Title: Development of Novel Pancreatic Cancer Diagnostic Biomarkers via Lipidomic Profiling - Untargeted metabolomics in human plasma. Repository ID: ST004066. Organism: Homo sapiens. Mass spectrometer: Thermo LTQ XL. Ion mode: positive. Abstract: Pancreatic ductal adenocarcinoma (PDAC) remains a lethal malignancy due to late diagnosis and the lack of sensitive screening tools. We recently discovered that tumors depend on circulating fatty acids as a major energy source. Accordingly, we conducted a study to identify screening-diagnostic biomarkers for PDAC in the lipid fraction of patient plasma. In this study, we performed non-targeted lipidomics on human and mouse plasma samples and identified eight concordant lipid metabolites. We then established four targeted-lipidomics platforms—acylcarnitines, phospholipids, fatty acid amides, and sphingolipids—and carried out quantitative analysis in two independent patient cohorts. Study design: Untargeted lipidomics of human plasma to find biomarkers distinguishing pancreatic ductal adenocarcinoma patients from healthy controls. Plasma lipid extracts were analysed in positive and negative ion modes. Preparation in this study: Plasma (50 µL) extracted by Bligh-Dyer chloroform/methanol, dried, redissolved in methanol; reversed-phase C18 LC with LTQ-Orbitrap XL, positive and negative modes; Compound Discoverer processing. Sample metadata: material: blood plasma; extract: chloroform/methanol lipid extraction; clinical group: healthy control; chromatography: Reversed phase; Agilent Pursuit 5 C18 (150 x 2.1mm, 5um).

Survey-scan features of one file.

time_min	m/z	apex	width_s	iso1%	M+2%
0.16	191.022	3.5e5	6	-	-
0.37	191.022	3.8e5	8	-	-
0.60	121.121	4.1e7	11	-	-
0.66	115.036	3.5e5	5	-	-
0.82	195.035	3.9e5	25	-	-
0.91	199.168	3.5e5	3	-	-
1.02	121.121	4.9e7	21	-	-
1.02	145.756	8.6e5	3	-	-
1.02	93.284	5.6e5	2	-	-
1.02	77.103	5.6e5	3	-	-
1.09	140.903	1.0e6	2	-	-
1.10	138.906	1.7e6	4	-	-
1.10	80.947	2.5e6	6	-	-
1.10	116.070	1.6e6	11	-	-
1.10	96.921	1.2e6	3	-	-
1.12	203.052	1.0e7	10	-	-
1.14	148.934	1.1e6	2	-	-
1.15	83.046	1.4e7	12	-	-
1.15	216.922	2.2e6	6	-	-
1.15	114.065	1.3e6	12	-	-
1.16	118.086	3.4e6	15	-	-
1.16	219.025	2.9e6	11	-	-
1.16	281.171	2.8e6	19	-	-
1.16	115.036	2.1e6	13	-	-
1.16	157.083	1.9e6	17	-	-
1.17	136.047	1.1e6	9	-	-
1.21	140.067	1.8e6	8	-	-
1.21	90.976	5.5e6	10	-	-
1.21	226.950	3.7e6	9	-	-
1.21	242.924	1.5e6	8	-	-
1.21	106.950	1.4e6	10	-	-
1.22	158.963	4.2e6	10	-	-
1.22	83.021	1.8e6	6	-	-
1.29	216.921	8.0e5	3	-	-
1.30	132.101	6.5e6	17	-	-
1.31	166.085	2.4e6	16	-	-
1.35	245.135	1.6e6	2	-	-
1.40	414.213	8.5e5	5	-	-
1.42	145.016	1.9e6	12	-	-
1.44	205.074	2.2e6	12	-	-
1.48	229.140	4.5e6	6	-	-
1.48	207.158	3.6e6	5	-	-
1.49	224.185	1.3e6	3	-	-
1.52	391.228	1.6e6	4	-	-
1.53	359.202	1.9e6	5	-	-
1.58	281.171	7.7e5	4	-	-
1.61	79.075	4.6e6	165	-	-
1.64	104.114	1.3e6	152	-	-
1.64	405.244	1.1e6	4	-	-
1.65	373.218	8.6e5	3	-	-
1.68	393.284	1.9e7	19	-	-
1.68	398.239	8.4e6	27	22	-
1.69	121.122	4.1e7	42	-	-
1.69	61.064	1.1e7	144	-	-
1.71	376.258	3.2e7	10	23	-
1.74	394.287	4.1e6	19	-	-
1.74	378.264	8.0e5	6	-	-
1.83	419.259	6.7e5	3	-	-
1.87	314.231	6.6e5	7	-	-
1.87	260.192	6.0e5	27	-	-
1.94	135.101	1.2e6	144	-	-
1.96	62.068	5.0e5	57	-	-
1.99	122.125	3.1e6	151	-	-
1.99	83.046	6.6e5	63	-	-
1.99	195.035	3.6e5	3	-	-
2.00	185.116	3.7e5	5	-	-
2.03	188.200	4.4e5	5	-	-
2.09	432.236	9.4e5	8	-	-
2.14	316.247	1.2e6	11	-	-
2.16	189.096	3.5e5	3	-	-
2.18	392.252	5.5e5	7	-	-
2.21	149.116	3.7e5	5	-	-
2.23	157.083	6.2e5	58	-	-
2.27	189.096	3.4e5	5	-	-
2.37	103.111	1.9e7	136	-	-
2.41	249.181	4.9e5	8	-	-
2.43	244.226	5.2e5	8	-	-
2.43	199.168	4.7e5	42	-	-
2.48	342.262	4.9e5	10	-	-
2.56	195.035	4.2e5	40	-	-
2.57	149.116	3.7e5	5	-	-
2.66	289.292	4.3e5	11	-	-
2.66	235.168	4.1e5	4	-	-
2.72	274.273	1.1e6	9	-	-
2.87	313.142	1.3e6	5	-	-
2.88	281.171	4.7e6	8	-	-
2.90	276.216	1.1e6	8	-	-
2.91	259.189	1.3e7	8	16	-
2.91	185.116	1.1e6	7	-	-
2.91	288.288	4.5e6	13	17	-
2.95	279.158	6.0e6	8	18	-
2.95	301.140	3.3e6	6	-	-
2.95	205.084	1.8e6	8	-	-
2.95	149.022	1.1e6	6	-	-
3.03	260.230	8.6e5	2	-	-
3.07	393.309	3.6e7	5	26	3
3.07	415.291	2.8e6	6	21	-
3.07	200.200	6.0e5	3	-	-
3.08	62.067	5.1e5	10	-	-
3.18	157.083	4.2e5	5	-	-
3.20	288.288	2.7e6	9	17	-
3.23	290.283	3.1e6	9	21	-
3.24	273.205	7.1e5	3	-	-
3.28	199.168	7.0e6	5	12	-
3.28	287.220	5.7e6	5	16	-
3.28	309.202	4.5e6	5	17	-
3.28	304.247	3.9e6	5	-	-
3.28	111.116	1.5e6	5	-	-
3.33	313.234	4.2e5	2	-	-
3.34	247.225	1.7e6	5	-	-
3.34	269.207	1.2e6	5	-	-
3.34	264.252	8.6e5	4	-	-
3.36	145.016	3.6e5	10	-	-
3.39	329.257	9.0e5	5	-	-
3.40	157.083	3.9e5	15	-	-
3.40	279.158	3.4e5	6	-	-
3.41	370.293	5.7e5	8	-	-
3.41	185.116	3.5e5	6	-	-
3.48	468.306	1.1e6	5	-	-
3.50	542.321	7.9e5	4	-	-
3.51	285.241	5.4e5	5	-	-
3.52	518.321	4.6e5	3	-	-
3.54	287.220	1.0e6	5	-	-
3.55	309.202	4.9e5	4	-	-
3.55	304.246	4.5e5	3	-	-
3.56	121.121	3.4e7	41	-	-
3.62	494.321	3.4e6	5	26	-
3.62	516.304	6.9e5	5	-	-
3.68	103.111	1.7e7	37	-	-
3.68	195.035	4.0e5	20	-	-
3.69	228.231	1.1e6	4	-	-
3.71	260.192	6.1e5	40	-	-
3.73	568.337	1.4e6	4	-	-
3.73	482.322	5.0e5	3	-	-
3.76	544.337	2.8e6	5	29	-
3.76	526.290	5.9e5	4	-	-
3.79	520.337	1.4e7	5	28	4
3.79	200.200	1.5e6	4	-	-
3.81	542.319	1.0e6	6	-	-
3.81	301.236	4.4e5	2	-	-
3.82	478.290	7.0e5	4	-	-
3.90	344.257	6.0e5	2	-	-
3.91	316.319	1.8e6	6	-	-
3.91	275.257	7.8e5	4	-	-
3.91	315.252	7.6e5	3	-	-
3.91	281.171	5.5e5	7	-	-
3.91	292.283	4.6e5	2	-	-
3.93	546.352	6.1e5	4	-	-
4.00	496.337	3.3e7	6	27	4
4.00	518.319	1.5e6	12	27	-
4.02	454.290	4.8e5	3	-	-
4.04	313.272	3.0e5	2	-	-
4.07	242.246	7.6e5	3	-	-
4.09	522.353	1.3e7	6	27	4
4.09	289.272	7.3e5	4	-	-
4.12	544.335	1.5e6	5	-	-
4.12	372.309	1.6e6	3	-	-
4.14	343.319	1.8e6	12	-	-
4.14	296.257	1.7e6	3	-	-
4.14	214.252	1.2e6	9	-	-
4.14	331.283	1.1e6	9	-	-
4.15	325.309	3.1e6	10	-	-
4.16	480.343	5.9e6	4	26	-
4.17	278.244	1.7e6	3	-	-
4.17	365.301	1.3e6	9	-	-
4.18	256.262	1.4e7	4	18	-
4.20	510.353	2.9e6	9	-	-
4.25	482.358	5.9e6	3	21	-
4.25	353.265	2.1e6	5	-	-
4.25	348.309	1.0e6	9	-	-
4.27	304.260	2.0e6	2	-	-
4.28	282.278	1.1e7	4	20	-
4.28	269.225	2.5e6	4	-	-
4.28	228.231	2.9e7	5	17	-
4.28	270.278	1.7e6	4	-	-
4.30	346.272	5.0e6	4	-	-
4.30	303.288	4.5e6	4	-	-
4.30	351.228	1.5e6	4	-	-
4.34	508.374	2.1e6	4	-	-
4.35	230.247	4.1e6	7	-	-
4.35	325.309	1.4e6	2	-	-
4.35	331.282	9.7e5	3	-	-
4.36	283.273	3.6e6	3	-	-
4.37	374.325	1.3e6	2	-	-
4.37	348.309	9.8e5	3	-	-
4.40	524.368	2.4e7	5	28	5
4.40	546.350	1.2e7	4	28	-
4.45	482.322	5.2e5	2	-	-
4.48	298.309	4.6e6	3	20	-
4.49	342.299	1.2e6	5	-	-
4.49	318.314	8.7e5	9	-	-
4.52	242.247	7.1e6	4	16	-
4.53	228.195	2.6e6	4	-	-
4.53	244.190	9.1e5	3	-	-
4.54	270.278	1.5e7	4	19	-
4.56	324.324	6.8e5	2	-	-
4.62	306.275	1.4e7	3	20	-
4.62	316.319	2.0e6	12	-	-
4.63	284.293	1.6e7	4	19	-
4.64	413.264	1.0e7	5	25	-
4.65	149.023	2.7e6	5	-	-
4.65	279.158	1.7e6	2	-	-
4.67	391.282	3.6e7	5	26	-
4.68	473.316	2.8e6	3	-	-
4.69	332.291	8.7e6	3	-	-
4.69	381.296	4.8e6	7	-	-
4.69	310.309	2.4e7	3	22	-
4.69	371.314	5.7e6	4	-	-
4.70	376.340	4.6e6	3	-	-
4.70	359.314	2.9e6	3	-	-
4.73	312.325	3.9e6	4	-	-
4.75	298.309	1.3e6	3	-	-
4.76	256.262	4.5e7	6	18	1
4.76	284.293	6.0e5	3	-	-
4.81	122.125	1.0e6	85	-	-
4.81	104.114	4.7e5	10	-	-
4.82	336.325	1.4e6	4	-	-
4.82	199.168	4.1e5	7	-	-
4.83	311.304	2.3e6	4	20	-
4.85	219.173	4.9e5	2	-	-
4.91	325.309	6.3e5	5	-	-
4.91	324.324	5.6e5	3	-	-
4.94	326.340	6.9e6	4	21	-
4.94	371.314	3.9e5	2	-	-
4.95	230.247	8.8e5	15	-	-
4.95	282.278	1.1e6	13	-	-
4.96	280.262	7.2e5	3	-	-
5.00	298.309	2.4e7	4	21	-
5.00	270.278	1.5e7	5	19	-
5.00	419.313	6.6e5	11	-	-
5.01	281.171	5.2e5	15	-	-
5.02	320.291	2.0e6	3	-	-
5.04	312.325	1.6e6	5	-	-
5.04	352.356	9.2e5	3	-	-
5.04	135.101	5.4e5	21	-	-
5.05	195.035	3.7e5	20	-	-
5.06	260.192	4.1e5	19	-	-
5.11	360.322	1.3e7	4	24	-
5.13	457.340	3.0e6	7	-	-
5.13	675.673	1.1e6	4	-	-
5.13	338.340	2.6e7	6	24	-
5.14	98.984	1.2e6	5	-	-
5.15	435.358	2.2e7	6	26	4
5.15	323.233	2.0e6	5	-	-
5.22	340.355	5.5e6	4	24	-
5.23	362.337	1.9e6	3	-	-
5.24	379.316	6.6e5	2	-	-
5.25	424.340	9.7e5	12	-	-
5.25	195.035	4.2e5	34	-	-
5.26	284.293	5.5e7	5	20	2
5.27	391.282	3.0e5	23	-	-
5.28	368.387	4.1e5	3	-	-
5.30	673.525	3.6e5	3	-	-
5.33	298.309	2.3e6	4	19	-
5.33	354.371	4.4e5	2	-	-
5.34	338.340	3.1e5	3	-	-
5.34	366.321	5.3e5	4	-	-
5.35	230.247	4.6e5	26	-	-
5.37	281.171	4.6e5	26	-	-
5.44	199.168	2.1e5	7	-	-
5.48	370.330	1.2e6	8	24	-
5.51	308.293	1.4e6	4	20	-
5.52	298.309	1.4e6	4	-	-
5.53	260.192	4.2e5	30	-	-
5.53	326.340	3.7e5	2	-	-
5.53	157.083	2.5e5	12	-	-
5.53	135.101	6.2e5	49	-	-
5.53	244.262	6.1e5	15	-	-
5.53	209.051	5.6e5	27	-	-
5.53	104.114	3.7e5	60	-	-
5.53	149.116	3.0e5	29	-	-
5.54	372.291	4.9e5	11	-	-
5.57	312.325	6.2e5	5	-	-
5.58	429.371	1.6e6	5	29	-
5.58	586.436	3.2e5	2	-	-
5.60	396.418	1.6e6	5	22	-
5.62	340.356	1.4e6	4	-	-
5.63	531.405	3.3e5	2	-	-
5.64	366.371	9.5e5	3	-	-
5.64	326.340	4.2e5	3	-	-
5.67	157.082	2.2e5	6	-	-
5.71	675.540	2.1e6	5	38	9
5.74	185.116	1.5e5	5	-	-
5.77	322.309	1.6e5	3	-	-
5.79	701.556	1.8e6	6	43	9
5.80	312.325	4.6e5	5	-	-
5.82	185.116	1.2e5	3	-	-
5.83	396.418	2.5e5	5	-	-
5.88	157.082	1.7e5	14	-	-
5.91	442.351	8.7e5	6	25	-
5.92	83.046	1.5e5	23	-	-
5.94	730.535	2.4e5	5	-	-
5.94	780.550	1.5e5	3	-	-
5.97	185.092	1.6e5	15	-	-
5.98	689.555	6.2e5	6	47	-
6.01	407.383	3.0e5	19	-	-
6.02	199.168	1.2e5	12	-	-
6.04	756.550	3.3e5	5	47	-
6.11	780.550	7.0e5	6	52	-
6.17	185.092	1.3e5	5	-	-
6.18	424.449	2.6e5	5	-	-
6.19	757.556	1.2e5	3	-	-
6.20	782.567	2.5e5	5	46	-
6.24	663.451	4.5e5	6	47	-
6.27	703.571	2.1e6	6	41	10
6.36	806.565	5.4e5	6	50	-
6.40	732.550	1.4e5	5	-	-
6.40	729.587	1.3e5	5	-	-
6.40	195.035	6.8e4	5	-	-
6.42	284.293	5.2e4	9	-	-
6.45	782.567	1.0e6	6	44	11
6.50	808.582	8.7e4	7	-	-
6.57	758.566	1.2e6	9	-	-
6.57	760.572	1.5e5	9	-	-
6.60	759.569	5.4e5	9	-	-
6.61	62.067	6.1e4	6	-	-
6.69	185.092	1.0e5	7	-	-
6.70	195.035	1.3e5	11	-	-
6.71	242.283	4.9e5	10	-	-
6.72	209.050	1.6e5	11	-	-
6.73	379.352	1.4e6	8	21	-
6.74	766.571	9.9e4	3	-	-
6.74	808.581	1.6e5	7	-	-
6.84	784.581	1.2e6	4	46	-
6.84	452.480	4.6e5	9	-	-
6.86	792.586	3.0e5	5	-	-
6.87	810.596	3.9e5	5	-	-
6.88	369.349	1.1e6	5	-	-
6.90	742.570	1.3e6	5	45	-
6.93	61.064	3.3e6	10	-	-
6.94	768.587	1.9e6	4	44	-
6.94	426.355	6.6e5	4	-	-
6.94	772.581	4.9e5	4	51	-
6.94	104.114	2.3e5	93	-	-
6.96	794.601	4.9e5	3	49	-
6.99	209.050	1.8e5	7	-	-
7.01	731.602	2.4e5	7	44	-
7.02	734.566	1.4e5	5	-	-
7.03	834.598	1.4e5	6	-	-
7.08	760.582	1.1e6	7	44	13
7.21	810.596	5.0e5	7	53	-
7.27	199.168	9.1e4	7	-	-
7.35	786.596	7.6e5	12	48	12
7.47	83.046	1.9e5	29	-	-
7.50	143.045	1.3e5	15	-	-
7.52	258.278	3.4e6	30	-	-
7.52	157.083	1.7e5	10	-	-
7.52	744.587	1.7e5	4	-	-
7.62	813.616	1.8e5	8	-	-
7.66	812.613	3.6e5	10	-	-
7.70	480.511	1.0e6	8	33	-
7.73	746.602	2.8e5	8	-	-
7.76	636.554	1.8e5	3	-	-
7.78	157.083	1.3e5	8	-	-
7.79	259.281	6.1e5	29	-	-
7.79	135.101	3.7e5	38	-	-
7.79	260.192	2.6e5	17	-	-
7.79	149.116	1.9e5	22	-	-
7.82	796.618	2.0e5	5	-	-
7.84	115.014	2.7e5	6	-	-
7.85	185.092	8.4e5	6	-	-
7.85	143.045	5.8e5	6	-	-
7.85	100.998	2.2e5	4	-	-
7.87	281.171	4.6e5	10	-	-
7.93	759.633	5.4e5	7	48	-
7.93	83.046	3.2e5	15	-	-
7.99	421.399	1.5e5	8	-	-
7.99	260.192	1.2e5	8	-	-
8.02	788.613	4.5e5	8	48	-
8.10	786.653	1.6e5	8	-	-
8.14	785.650	2.9e5	19	-	-
8.17	811.665	6.0e5	12	49	-
8.33	260.192	2.5e5	21	-	-
8.33	814.630	1.6e5	4	-	-
8.37	391.282	2.0e5	13	-	-
8.37	276.215	1.5e5	5	-	-
8.39	195.035	3.3e5	94	-	-
8.47	773.649	4.5e5	10	47	-
8.54	185.092	9.9e5	12	-	-
8.54	143.045	6.5e5	11	-	-
8.54	115.014	3.1e5	9	-	-
8.55	100.998	2.7e5	4	-	-
8.58	157.078	3.5e5	4	-	-
8.60	647.455	7.2e5	9	48	-
8.64	799.666	4.2e5	19	-	-
8.72	508.543	2.0e6	11	-	-
8.72	157.083	3.5e5	25	-	-
8.75	509.545	7.5e5	11	-	-
8.76	272.293	7.1e5	26	-	-
8.83	466.496	2.8e5	5	-	-
8.85	369.349	4.3e5	13	-	-
8.89	391.282	2.1e5	9	-	-
8.91	260.192	2.3e5	15	-	-
8.98	787.665	3.3e5	15	-	-
8.99	813.682	4.2e5	29	52	-
9.04	143.045	6.6e5	16	-	-
9.04	100.998	2.4e5	14	-	-
9.05	115.014	2.8e5	15	-	-
9.05	157.064	2.6e5	10	-	-
9.18	171.098	1.6e5	12	-	-
